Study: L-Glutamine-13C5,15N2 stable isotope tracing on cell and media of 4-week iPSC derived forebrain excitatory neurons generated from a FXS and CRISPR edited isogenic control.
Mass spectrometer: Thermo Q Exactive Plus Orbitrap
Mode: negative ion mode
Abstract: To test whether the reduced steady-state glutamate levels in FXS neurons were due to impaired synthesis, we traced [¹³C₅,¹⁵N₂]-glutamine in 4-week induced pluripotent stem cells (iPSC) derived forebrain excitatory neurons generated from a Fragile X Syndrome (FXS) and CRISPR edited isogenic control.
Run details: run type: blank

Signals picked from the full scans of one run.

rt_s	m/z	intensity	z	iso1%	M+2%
789	253.077	1.4e5	-	-	-
790	211.060	8.3e4	-	-	-
794	301.051	1.6e5	1	5	-
794	135.030	1.1e5	-	-	-
794	195.050	8.0e4	-	-	-
794	84.019	7.8e4	-	-	-
794	94.040	6.2e4	-	-	-
796	341.043	6.3e4	-	-	-
797	79.029	6.4e4	-	-	-
797	162.055	6.1e4	-	-	-
799	90.026	5.8e4	-	-	-
803	151.075	5.9e4	-	-	-
805	112.936	1.7e5	-	-	-
805	174.954	1.5e5	-	-	-
808	74.992	2.4e5	-	-	-
808	239.871	7.1e4	-	-	-
809	135.030	1.1e5	-	-	-
809	109.076	7.1e4	-	-	-
812	76.003	7.3e4	-	-	-
812	94.040	7.1e4	-	-	-
812	126.904	6.1e4	-	-	-
815	135.030	1.2e5	-	-	-
822	104.024	1.1e5	-	-	-
822	172.070	8.0e4	-	-	-
822	220.084	7.8e4	-	-	-
822	282.111	6.9e4	-	-	-
822	122.071	6.0e4	-	-	-
822	137.054	6.0e4	-	-	-
822	174.041	5.8e4	-	-	-
822	271.095	5.8e4	-	-	-
823	135.030	1.5e5	-	-	-
823	169.051	1.3e5	-	-	-
823	126.030	7.5e4	-	-	-
823	144.019	7.4e4	-	-	-
823	187.073	6.8e4	-	-	-
823	218.104	6.8e4	-	-	-
828	272.884	6.4e4	-	-	-
829	117.927	1.1e5	-	-	-
831	196.062	1.6e5	-	-	-
831	94.003	1.5e5	-	-	-
